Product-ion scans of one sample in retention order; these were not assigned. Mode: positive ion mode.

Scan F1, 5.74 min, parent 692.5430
551.5021; 999 | 552.5087; 517 | 553.5027; 253 | 282.2824; 121 | 612.4233; 121 | 291.2048; 98 | 550.0914; 96 | 286.7369; 93 | 359.0082; 93 | 313.2637; 87 | 418.9263; 85 | 239.2340; 82 | 406.8988; 82 | 314.2773; 80 | 367.7961; 80 | 554.2014; 80 | 622.8019; 80 | 137.1292; 77 | 449.8650; 77 | 500.5583; 75 | 517.4311; 75 | 283.2806; 73 | 520.8265; 73 | 449.2112; 71 | 551.4175; 71 | 134.9998; 69 | 139.8358; 69 | 301.9116; 68

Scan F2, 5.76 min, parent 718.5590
577.5143; 999 | 578.5164; 483 | 283.2840; 142 | 715.5076; 142 | 714.5114; 135 | 577.4184; 130 | 579.5307; 118 | 546.6949; 104 | 563.1314; 100 | 619.1431; 93 | 270.9665; 91 | 152.1490; 90 | 445.3232; 90 | 575.4987; 86 | 715.9807; 86 | 568.3465; 84 | 621.2490; 84 | 512.9017; 79 | 669.3054; 77 | 265.2449; 74 | 404.3063; 74 | 542.8081; 72 | 139.1473; 70 | 623.7906; 70 | 274.9575; 67 | 561.4518; 67 | 581.9597; 67 | 703.8885; 67

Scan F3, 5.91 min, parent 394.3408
355.2369; 999 | 392.3145; 999 | 335.7675; 982 | 319.9283; 892 | 366.0657; 785 | 277.0961; 767 | 365.0386; 749 | 390.1658; 749 | 222.1583; 696 | 285.1791; 696 | 271.0552; 678 | 302.8699; 678 | 392.2594; 625

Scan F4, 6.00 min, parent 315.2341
313.3589; 999 | 286.3127; 687 | 296.3285; 662 | 231.9040; 649 | 195.1012; 624 | 193.1773; 599 | 149.1259; 562 | 311.1356; 562 | 313.2152; 562 | 132.1040; 524 | 239.1897; 524 | 313.0970; 524 | 199.7699; 512 | 260.3084; 512 | 242.0043; 500 | 255.1309; 500 | 265.7423; 500 | 156.8925; 487 | 231.8404; 462 | 260.0228; 462 | 134.9988; 449 | 144.0126; 437 | 182.1694; 437 | 297.3297; 412

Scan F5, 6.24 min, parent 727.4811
589.5190; 999 | 542.2705; 428 | 511.9649; 420 | 243.1229; 411 | 691.2087; 394 | 616.8827; 386 | 399.0507; 378 | 551.1700; 378 | 384.8433; 369 | 591.5165; 369 | 637.3250; 369 | 507.3161; 361 | 121.0989; 344 | 590.5320; 344 | 593.2114; 344 | 695.3264; 344 | 717.0352; 344 | 133.0914; 336 | 668.8782; 336 | 663.7731; 327 | 657.8198; 319 | 689.8912; 302 | 682.0746; 294 | 723.5035; 201

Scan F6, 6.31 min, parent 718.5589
577.5196; 999 | 578.5209; 456 | 149.1306; 64 | 205.1913; 59 | 575.5115; 57 | 270.9766; 51 | 308.2973; 49 | 715.5095; 48 | 578.6093; 47 | 716.4901; 46 | 579.5231; 42 | 714.5076; 42 | 607.2495; 42 | 314.2879; 39 | 480.3158; 35 | 578.6602; 35 | 98.1152; 35 | 274.9772; 35 | 510.8354; 35 | 608.8195; 35 | 247.2426; 34 | 552.4861; 34 | 715.5972; 34 | 675.3204; 33 | 313.2843; 33 | 487.2755; 33 | 580.5225; 33 | 593.9189; 32

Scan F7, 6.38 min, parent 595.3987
416.8359; 999 | 509.2700; 931 | 409.8904; 914 | 318.2155; 863 | 271.1635; 847 | 333.8673; 847 | 537.9841; 813 | 590.4186; 813 | 326.0142; 796 | 469.2409; 796 | 348.9799; 779 | 471.3206; 779 | 147.0654; 762 | 522.7355; 745 | 583.2563; 728 | 134.9964; 711 | 397.1334; 711 | 506.7964; 711 | 547.0346; 711 | 133.0868; 678 | 363.0193; 678 | 376.8951; 678 | 575.4026; 678 | 510.0714; 660 | 331.1752; 644 | 457.8934; 644 | 499.6063; 644 | 510.2961; 644

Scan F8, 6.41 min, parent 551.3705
465.2420; 999 | 515.8663; 843 | 544.4362; 843 | 482.1635; 812 | 385.2492; 796 | 177.9192; 765 | 481.2596; 765 | 259.9425; 749 | 144.9808; 734 | 336.1724; 734 | 297.9009; 703 | 419.1544; 687 | 442.9331; 687 | 548.8368; 687 | 127.0378; 671 | 531.3636; 671 | 336.8585; 640 | 401.6701; 625 | 385.1165; 609 | 543.0119; 609 | 272.1570; 593 | 413.9364; 578 | 271.2485; 562 | 548.9533; 562 | 169.0776; 547 | 176.9731; 547 | 305.1422; 547 | 478.2091; 547

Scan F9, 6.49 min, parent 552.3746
549.4898; 999 | 374.7390; 980 | 327.1936; 923 | 222.9955; 867 | 540.3218; 867 | 376.9724; 848 | 425.2090; 829 | 433.2015; 829 | 338.9068; 810 | 402.7437; 810 | 219.1704; 791 | 506.8906; 791 | 372.1591; 772 | 486.9244; 735 | 318.2403; 716 | 504.7740; 678 | 550.3390; 678 | 257.9603; 603

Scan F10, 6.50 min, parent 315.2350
313.3531; 999 | 313.2078; 950 | 296.3324; 672 | 176.9388; 516 | 267.8808; 451 | 288.9448; 434 | 292.9153; 434 | 104.9345; 426 | 206.0017; 426 | 156.9424; 410 | 225.0862; 401 | 246.9819; 401 | 57.9613; 393 | 297.3230; 369 | 121.1033; 360 | 173.1011; 360 | 294.2005; 360 | 188.0734; 352 | 297.3485; 352 | 186.8775; 344 | 272.8535; 344 | 197.0179; 328 | 241.2126; 328 | 257.1849; 328 | 190.0294; 319 | 213.1185; 319 | 308.3623; 319 | 109.0941; 311

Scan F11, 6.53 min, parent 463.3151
270.9373; 999 | 241.1414; 888 | 295.2113; 888 | 436.7242; 888 | 164.9457; 825 | 452.2355; 825 | 199.0983; 761 | 301.8770; 761 | 378.7590; 761 | 377.1808; 745 | 416.8926; 745 | 365.8565; 730 | 265.0583; 714 | 276.9041; 682 | 401.1758; 682 | 407.2039; 682 | 333.0097; 666 | 442.7531; 666 | 283.1801; 650 | 442.2466; 650 | 215.0864; 618 | 336.1651; 603 | 394.0505; 603 | 270.9668; 587 | 373.2113; 587 | 407.8344; 587 | 460.2677; 587 | 128.9511; 571

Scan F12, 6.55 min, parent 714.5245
577.5169; 999 | 578.5182; 283 | 551.5124; 90 | 573.4948; 86 | 164.0089; 84 | 226.9504; 61 | 98.9843; 60 | 519.9095; 57 | 135.0088; 56 | 265.2558; 54 | 120.9626; 52 | 576.4862; 51 | 537.2365; 50 | 579.5197; 49 | 532.4648; 47 | 575.4958; 47 | 636.6368; 47 | 123.1194; 46 | 282.2787; 46 | 577.4420; 46 | 711.3879; 46 | 316.1954; 44 | 163.1516; 43 | 239.1803; 43 | 239.2397; 43 | 712.4792; 43 | 128.8246; 41 | 218.9229; 41

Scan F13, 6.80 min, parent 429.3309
426.7614; 999 | 96.1212; 978 | 204.9009; 957 | 254.9022; 957 | 155.9793; 935 | 203.9451; 935 | 311.2947; 935 | 191.1804; 871 | 211.0410; 829 | 401.1283; 829 | 292.8506; 807 | 199.0394; 787 | 311.8555; 787

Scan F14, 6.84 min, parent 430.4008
311.2945; 999 | 312.2935; 465 | 135.0102; 144 | 350.3115; 144 | 226.9542; 126 | 407.2438; 120 | 197.8536; 114 | 397.7319; 112 | 171.1458; 105 | 163.1770; 101 | 412.0358; 101 | 393.0793; 94 | 265.1261; 90 | 109.0981; 88 | 312.8960; 88 | 313.3009; 86 | 182.9004; 84 | 70.9188; 81 | 310.9457; 81 | 365.8106; 79 | 399.0424; 79 | 400.7015; 79 | 339.0896; 77 | 395.1213; 77 | 218.1199; 75 | 388.2541; 75 | 392.7125; 75 | 416.2589; 75

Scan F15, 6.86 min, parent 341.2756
297.8768; 999 | 322.3457; 999 | 339.1117; 999 | 282.9089; 948 | 156.9298; 914 | 257.9254; 863 | 156.8825; 847 | 265.1295; 813 | 285.1623; 813 | 326.1792; 813 | 320.9861; 796 | 300.9823; 711 | 339.3939; 711 | 188.0678; 694 | 276.9471; 643 | 199.2526; 610 | 208.1632; 610 | 252.9078; 593 | 270.9789; 576

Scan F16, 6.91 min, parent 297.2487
221.2225; 999 | 128.8474; 655 | 137.1317; 655 | 230.2709; 632 | 240.2403; 597 | 258.2543; 597 | 288.9212; 586 | 95.0786; 563 | 263.2315; 551 | 239.2299; 528 | 161.0443; 517 | 214.9145; 505 | 249.1788; 505 | 64.0864; 494 | 183.1349; 494 | 277.2223; 494 | 195.9095; 459 | 203.9565; 459 | 151.1470; 448 | 281.2485; 448 | 289.2730; 448 | 123.1151; 436 | 140.9156; 413 | 200.1104; 413 | 294.2484; 413 | 294.9416; 402

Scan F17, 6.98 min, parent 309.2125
282.0131; 999 | 250.2148; 799 | 205.1944; 679 | 169.8807; 653 | 220.8940; 653 | 290.9199; 573 | 265.1751; 559 | 149.0239; 546 | 207.9252; 546 | 260.1160; 546 | 280.9916; 533 | 307.1512; 533 | 139.1615; 519 | 293.2662; 519 | 306.9245; 506 | 194.9095; 479 | 293.1946; 479 | 307.2314; 479

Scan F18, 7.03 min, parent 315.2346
313.3556; 999 | 313.2131; 796 | 195.0844; 522 | 296.3287; 469 | 305.6741; 469 | 259.1699; 451 | 239.7868; 442 | 293.9102; 442 | 138.8775; 424 | 226.0571; 416 | 254.7463; 416 | 122.8678; 407 | 249.9957; 398 | 313.0826; 398 | 211.1506; 389 | 184.9650; 380 | 293.9920; 371 | 187.0705; 354 | 313.3080; 345 | 188.0691; 336 | 312.2699; 336 | 173.8452; 327 | 293.2727; 318 | 220.9027; 309

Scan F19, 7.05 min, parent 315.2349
313.2066; 999 | 296.3269; 639 | 151.0758; 447 | 184.1052; 439 | 155.9615; 407 | 120.0828; 400 | 155.8773; 400 | 313.3591; 400 | 175.0066; 383 | 295.2283; 383 | 195.0482; 376 | 257.1878; 376 | 196.9703; 368 | 148.1264; 352 | 223.1499; 352 | 143.1015; 344 | 261.8610; 327 | 275.8885; 327 | 212.9440; 320 | 214.0866; 320 | 246.0227; 312 | 255.8749; 312 | 256.1869; 312 | 233.1873; 304 | 299.2573; 288 | 236.9638; 280 | 238.8665; 280 | 243.2934; 280

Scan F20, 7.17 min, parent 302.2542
203.2238; 999 | 111.1160; 963 | 146.9374; 928 | 202.1757; 928 | 183.0647; 892 | 176.9863; 875 | 133.0868; 857 | 201.8873; 857 | 254.8962; 857 | 283.1634; 857 | 74.9765; 839 | 261.9029; 839 | 272.2883; 839 | 300.2786; 821 | 209.0972; 803 | 199.1712; 767 | 233.9840; 767 | 184.9296; 696 | 229.7637; 678 | 299.0903; 660 | 278.1636; 643 | 235.0861; 464

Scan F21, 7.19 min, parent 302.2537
300.2372; 999 | 130.9311; 979 | 225.2592; 941 | 205.1856; 901 | 273.9455; 901 | 152.9549; 881 | 253.2465; 843 | 227.9487; 783 | 283.1701; 783 | 231.9160; 725 | 202.8751; 705 | 241.0054; 685

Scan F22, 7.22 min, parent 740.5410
164.0094; 999 | 120.9641; 788 | 577.5142; 602 | 599.4976; 547 | 736.4861; 351 | 603.5295; 346 | 415.2235; 321 | 600.4955; 306 | 145.9792; 276 | 604.5250; 276 | 738.4772; 276 | 165.1707; 271 | 557.1277; 266 | 314.0870; 256 | 661.5607; 256 | 302.2110; 251 | 480.2434; 251 | 135.0035; 241 | 376.3159; 241 | 425.3075; 241 | 295.2525; 236 | 226.9458; 231 | 441.2307; 231 | 147.0026; 226 | 265.9629; 221 | 407.8306; 221 | 442.2343; 221 | 238.2306; 216

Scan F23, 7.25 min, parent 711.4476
433.2349; 999 | 164.0119; 984 | 120.9660; 893 | 433.0985; 787 | 552.5263; 787 | 539.2870; 757 | 575.4926; 757 | 309.2052; 742 | 513.8537; 742 | 137.1341; 726 | 596.8231; 726 | 486.8680; 696 | 548.8145; 696 | 447.1396; 681 | 107.9666; 666 | 129.9859; 666 | 165.1684; 666 | 551.4967; 666 | 586.2064; 666 | 552.4608; 606 | 284.8404; 575 | 361.1609; 560 | 534.0786; 560 | 476.2801; 545 | 573.4861; 545 | 705.3737; 545 | 592.4807; 530 | 709.3318; 530

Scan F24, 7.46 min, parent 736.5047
184.0743; 999 | 164.0060; 959 | 599.4981; 586 | 577.5187; 463 | 578.5161; 409 | 732.5756; 384 | 415.2384; 310 | 416.2186; 276 | 104.1005; 271 | 600.5040; 271 | 124.9319; 261 | 471.3680; 256 | 239.2296; 241 | 590.3555; 241 | 314.2068; 231 | 87.0435; 221 | 339.9770; 221 | 482.8497; 221 | 161.9164; 217 | 441.3015; 217 | 533.8248; 217 | 265.2585; 207 | 612.7336; 207 | 125.1321; 202 | 282.2702; 202 | 149.1307; 197 | 385.8587; 197 | 454.0186; 197

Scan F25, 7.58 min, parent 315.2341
313.2100; 999 | 313.3601; 941 | 296.3339; 514 | 313.1195; 355 | 232.9231; 347 | 271.9273; 333 | 297.2592; 333 | 194.8733; 319 | 258.9458; 311 | 281.1515; 311 | 234.2185; 297 | 133.9812; 290 | 199.1656; 282 | 281.1015; 282 | 286.2116; 282 | 313.1637; 282 | 253.9500; 268 | 312.0486; 261 | 136.9382; 253 | 190.9328; 253 | 233.2238; 253

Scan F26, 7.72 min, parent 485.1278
436.3125; 999 | 132.9857; 891 | 393.4857; 799 | 482.8101; 799 | 87.9272; 738 | 449.5062; 738 | 275.1158; 691 | 353.0203; 691 | 451.2289; 676 | 304.0205; 645 | 270.9732; 630 | 431.1784; 630 | 166.0873; 584 | 483.2496; 584 | 313.0122; 569 | 229.9114; 553 | 297.9798; 553 | 392.2041; 553 | 451.6601; 553 | 260.9635; 538 | 315.1737; 538 | 344.1239; 538 | 300.8954; 492

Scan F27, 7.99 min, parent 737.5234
599.5008; 999 | 578.5222; 668 | 164.0072; 631 | 577.5151; 629 | 697.4797; 362 | 184.0714; 323 | 600.5021; 272 | 698.4784; 258 | 167.9749; 219 | 733.5421; 210 | 549.4808; 191 | 476.2710; 180 | 271.9833; 163 | 693.4917; 163 | 265.2723; 154 | 440.9300; 154 | 458.4686; 154 | 454.1335; 152 | 617.5109; 143 | 735.3831; 143 | 92.8644; 138 | 415.2239; 135 | 599.4161; 132 | 415.2777; 129 | 381.6691; 126 | 734.3691; 126 | 339.0058; 123 | 433.2307; 121

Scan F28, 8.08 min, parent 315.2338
313.3576; 999 | 296.3313; 908 | 313.2081; 884 | 131.0838; 479 | 139.1192; 454 | 163.0399; 421 | 153.0953; 413 | 286.1983; 405 | 176.0631; 396 | 168.1451; 372 | 192.9395; 363 | 135.0002; 355 | 246.8756; 355 | 297.1632; 355 | 240.2340; 347 | 254.1689; 347 | 258.8403; 330 | 259.1253; 330 | 297.3347; 330 | 313.0950; 330 | 189.0816; 322 | 177.8955; 314 | 223.0847; 305 | 313.1713; 289

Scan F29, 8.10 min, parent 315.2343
313.2127; 999 | 313.3564; 647 | 274.0937; 523 | 182.0243; 504 | 251.1485; 466 | 312.2946; 447 | 312.2102; 428 | 313.1666; 419 | 211.1015; 400 | 270.7212; 400 | 170.0933; 381 | 230.8900; 381 | 145.8397; 371 | 178.0280; 371 | 249.1754; 371 | 277.2153; 371 | 290.3464; 362 | 296.3304; 342 | 130.9903; 333 | 290.2989; 333 | 312.3512; 295 | 313.2668; 238

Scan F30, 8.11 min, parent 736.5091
577.5157; 999 | 184.0699; 828 | 599.4977; 738 | 164.0092; 617 | 591.5368; 472 | 120.9661; 387 | 732.5536; 369 | 733.5638; 306 | 480.2628; 283 | 226.9543; 270 | 578.5179; 266 | 123.1282; 257 | 137.1385; 252 | 734.5671; 252 | 483.3788; 248 | 415.2241; 230 | 450.7093; 203 | 127.1028; 198 | 180.0407; 198 | 191.1802; 194 | 247.2382; 189 | 263.1666; 189 | 419.2480; 189 | 564.5038; 189 | 265.2558; 185 | 416.2276; 185 | 492.9619; 185 | 577.2556; 185

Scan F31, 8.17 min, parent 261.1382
147.0676; 999 | 175.0621; 662 | 259.1154; 662 | 240.1197; 627 | 253.8706; 616 | 258.9201; 581 | 201.0767; 534 | 230.0321; 534 | 205.1599; 500 | 131.1246; 488 | 188.9775; 488 | 176.0650; 476 | 188.0296; 476 | 235.2090; 476 | 242.0133; 476 | 259.0738; 476 | 235.8961; 453 | 202.9657; 441 | 236.0214; 430 | 189.0842; 406 | 259.1452; 302

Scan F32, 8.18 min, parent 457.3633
313.2023; 999 | 417.2135; 844 | 232.1311; 830 | 143.0729; 816 | 455.3096; 816 | 417.0834; 704 | 209.2238; 676 | 449.8521; 661 | 190.0402; 647 | 262.0578; 633 | 411.1841; 619 | 455.2572; 605 | 336.9607; 549 | 415.2488; 549 | 413.2767; 535 | 368.0593; 492

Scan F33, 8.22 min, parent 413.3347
262.1062; 999 | 365.7618; 967 | 252.1141; 919 | 275.1360; 919 | 397.2567; 903 | 166.0901; 838 | 323.2291; 822 | 175.0964; 806 | 238.9715; 806 | 200.9980; 774 | 411.3390; 757 | 213.1157; 742 | 326.8377; 742 | 382.7350; 725 | 257.9802; 693 | 348.0851; 693 | 392.2481; 693 | 151.1470; 677 | 159.1185; 677 | 333.6604; 677 | 192.9535; 661 | 280.1952; 661 | 366.8890; 661 | 411.2811; 661 | 136.9268; 645 | 197.0013; 645 | 272.1573; 645 | 314.2142; 645

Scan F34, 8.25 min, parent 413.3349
392.7523; 999 | 324.7401; 944 | 174.9462; 890 | 367.2622; 890 | 411.1199; 890 | 126.1044; 872 | 322.8998; 835 | 366.7477; 835 | 372.2396; 817 | 265.2560; 799 | 381.3152; 781 | 398.7845; 781 | 281.1015; 745 | 313.2448; 745 | 375.0762; 745 | 345.0068; 727 | 136.9313; 708 | 279.2266; 708 | 361.8148; 708 | 319.0110; 672 | 184.9783; 654 | 289.3439; 654 | 399.2296; 654 | 123.1150; 636 | 401.8058; 636 | 411.3449; 472

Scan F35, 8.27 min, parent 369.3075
202.1702; 999 | 295.9879; 981 | 136.1037; 908 | 136.9290; 853 | 163.1467; 818 | 274.2619; 799 | 125.8856; 763 | 197.9798; 708 | 191.1858; 690 | 223.0906; 672 | 189.9307; 654 | 246.8381; 654 | 273.1098; 654 | 352.3107; 636 | 367.1991; 636

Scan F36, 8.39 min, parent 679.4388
323.1836; 999 | 188.1058; 784 | 641.0564; 734 | 253.1955; 683 | 561.7904; 670 | 325.2096; 632 | 220.1697; 620 | 525.3353; 607 | 677.5447; 594 | 365.1295; 582 | 614.3986; 569 | 244.9220; 544 | 406.9544; 531 | 167.1015; 518 | 515.3506; 518 | 661.4489; 518 | 177.1052; 493 | 218.9197; 455 | 662.4502; 455 | 226.9522; 443 | 247.2097; 443 | 469.9300; 443 | 677.4432; 367

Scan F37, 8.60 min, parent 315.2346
296.3348; 999 | 313.2155; 805 | 297.2420; 375 | 183.1320; 368 | 313.2729; 368 | 313.3547; 354 | 112.1197; 333 | 137.0083; 333 | 172.0813; 319 | 200.1102; 312 | 224.2272; 312 | 243.0825; 312 | 175.0172; 305 | 269.0281; 305 | 217.2570; 291 | 267.0281; 291 | 305.2083; 285 | 211.1652; 278 | 189.1171; 264 | 312.2982; 250 | 248.0774; 243 | 307.1963; 243

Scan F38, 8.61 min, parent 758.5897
184.0718; 999 | 575.5050; 114 | 441.2374; 113 | 589.5249; 111 | 666.3179; 93 | 590.5189; 90 | 496.8305; 87 | 415.2382; 85 | 142.9540; 79 | 577.5091; 77 | 147.9981; 76 | 195.0024; 76 | 268.9727; 72 | 51.8941; 71 | 695.9874; 71 | 754.5612; 71 | 542.1592; 69 | 111.9575; 68 | 146.9760; 68 | 226.9526; 68 | 349.9283; 68 | 356.1789; 68 | 578.5089; 68 | 124.9341; 66 | 593.9384; 66 | 719.4506; 66 | 727.9771; 66 | 167.9765; 64

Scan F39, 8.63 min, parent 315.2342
313.2088; 999 | 296.3274; 700 | 313.3561; 666 | 253.1388; 310 | 166.0924; 282 | 184.8808; 260 | 282.9223; 260 | 226.9554; 254 | 113.0316; 248 | 151.0905; 248 | 189.0705; 243 | 283.9942; 237 | 313.0544; 237 | 202.0880; 231 | 260.3242; 226 | 313.2798; 226 | 223.8875; 220 | 299.2072; 220 | 249.9076; 214 | 296.0048; 209 | 228.7725; 203

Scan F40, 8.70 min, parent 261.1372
175.0603; 999 | 259.1146; 446 | 259.1571; 370 | 208.1402; 314 | 202.0909; 294 | 176.0690; 269 | 170.9299; 249 | 130.0878; 233 | 147.0641; 228 | 136.1176; 223 | 189.0739; 223 | 203.0140; 223 | 244.8538; 218 | 198.0689; 208 | 131.0016; 203 | 259.0674; 198 | 241.7906; 188 | 133.9788; 178

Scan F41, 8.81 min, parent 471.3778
201.0430; 999 | 186.0569; 935 | 283.1802; 888 | 107.9664; 793 | 265.9499; 777 | 469.3046; 777 | 411.9796; 745 | 469.3945; 714 | 185.9267; 666 | 405.3872; 666 | 365.0958; 650 | 255.8496; 634 | 189.1992; 618 | 451.8000; 618 | 270.9734; 586 | 295.1977; 555 | 338.9616; 555 | 394.0071; 555

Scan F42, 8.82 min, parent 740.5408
164.0082; 999 | 577.5146; 973 | 120.9650; 922 | 604.5392; 438 | 603.5309; 398 | 578.5275; 369 | 599.4932; 361 | 415.2152; 355 | 737.4861; 318 | 549.4841; 263 | 165.1645; 258 | 145.9938; 249 | 738.4915; 246 | 441.2488; 238 | 697.4726; 232 | 601.5020; 212 | 459.2451; 200 | 265.2499; 197 | 635.9904; 180 | 247.2417; 178 | 472.9337; 163 | 718.3580; 163 | 720.9413; 163 | 124.9966; 157 | 645.2917; 157 | 176.9982; 155 | 265.9599; 155 | 513.9708; 155

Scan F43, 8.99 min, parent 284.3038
282.2808; 999 | 259.1761; 856 | 187.0676; 799 | 189.0731; 728 | 67.9742; 714 | 145.8684; 714 | 194.1461; 714 | 244.0945; 714 | 126.9771; 699 | 167.1761; 671 | 90.9795; 656 | 186.0533; 642 | 268.2680; 642 | 111.0791; 628 | 239.2386; 628 | 130.1217; 599 | 109.1022; 585 | 100.0739; 571 | 100.9496; 571 | 238.0184; 557 | 215.0599; 542 | 133.0797; 514 | 209.0884; 500

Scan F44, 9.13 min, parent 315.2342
313.2068; 999 | 313.3557; 919 | 313.2318; 689 | 296.3292; 634 | 275.1585; 404 | 122.0619; 396 | 238.7527; 388 | 134.9986; 380 | 310.7247; 380 | 255.1719; 364 | 296.0869; 357 | 138.9619; 341 | 182.1746; 341 | 313.0543; 341 | 313.2726; 341 | 182.8224; 333 | 125.1320; 325 | 187.9750; 325 | 232.8713; 325 | 313.3078; 325 | 110.0624; 317 | 209.1489; 309 | 263.8415; 309 | 268.2713; 309 | 297.3325; 309 | 175.0645; 301 | 313.2231; 301 | 131.0471; 293

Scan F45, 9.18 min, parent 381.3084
136.9290; 999 | 181.0460; 749 | 250.0872; 618 | 379.2098; 618 | 214.9581; 607 | 318.8689; 607 | 336.1908; 559 | 210.9724; 523 | 135.1167; 488 | 378.7820; 452 | 348.3299; 440 | 170.9950; 416

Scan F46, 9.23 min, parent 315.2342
313.2113; 999 | 313.3591; 906 | 203.0904; 812 | 296.3268; 812 | 273.1753; 734 | 165.1705; 703 | 245.0686; 687 | 313.1635; 640 | 149.0650; 593 | 239.0479; 562

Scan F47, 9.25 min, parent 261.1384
259.0798; 999 | 131.0029; 910 | 138.9691; 782 | 199.1360; 743 | 217.1454; 692 | 170.9456; 679 | 176.0639; 666 | 207.1341; 666 | 208.1422; 666 | 130.9745; 653 | 208.2007; 653 | 238.1355; 615 | 148.1217; 602 | 213.1156; 589 | 226.1441; 564 | 152.0950; 538 | 206.1902; 538 | 211.0641; 538 | 212.0278; 538 | 175.0593; 512 | 259.1138; 500 | 146.0658; 487 | 258.2421; 461 | 175.1121; 448 | 196.8783; 448 | 208.8155; 448

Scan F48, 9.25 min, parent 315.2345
313.3593; 999 | 130.8948; 629 | 131.0018; 597 | 125.9124; 586 | 170.0986; 575 | 296.3476; 554 | 247.0070; 510 | 108.0471; 500 | 241.2003; 500 | 233.2027; 488 | 276.8811; 478 | 175.0613; 413 | 176.0639; 413 | 156.1011; 401 | 202.0034; 391 | 313.2126; 315

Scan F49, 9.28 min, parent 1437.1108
577.5202; 999 | 578.5263; 493 | 718.5282; 228 | 410.7936; 113 | 455.2750; 107 | 579.5290; 107 | 530.1130; 103 | 603.5470; 103 | 742.5210; 103 | 789.9308; 95 | 715.5098; 91 | 632.9933; 89 | 340.3040; 87 | 313.2733; 85 | 1144.2058; 85 | 733.5339; 83 | 748.4930; 83 | 831.5208; 83 | 898.4712; 83 | 1392.2416; 83 | 1433.0862; 83 | 452.1050; 81 | 575.6466; 81 | 599.5139; 81 | 714.5104; 77 | 719.5524; 77 | 1078.7366; 77 | 474.9565; 72

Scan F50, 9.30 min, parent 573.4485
311.2885; 999 | 407.1922; 466 | 206.1360; 323 | 283.2648; 287 | 312.3019; 281 | 571.3321; 269 | 403.2351; 263 | 441.2894; 263 | 213.1650; 245 | 297.9767; 239 | 570.3136; 233 | 195.1346; 227 | 121.1034; 221 | 550.1712; 215 | 274.9478; 209 | 391.2398; 209 | 433.3763; 191

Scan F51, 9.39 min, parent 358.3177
341.3072; 999 | 250.2631; 926 | 342.3140; 868 | 139.1402; 796 | 161.0894; 680 | 356.1711; 680 | 224.1287; 579 | 285.2630; 579 | 209.8804; 565 | 355.2405; 565 | 319.0035; 550 | 184.8862; 521 | 343.2017; 521 | 355.2743; 507

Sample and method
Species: Pseudomonas
Instrument: maXis
Preparation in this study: Bacterial cultures extracted with ethyl acetate or methanol; LC-MS on a maXis qTOF.
Extract: methanol
Study: Pseudomonas Isolates HumanLung CF
Repository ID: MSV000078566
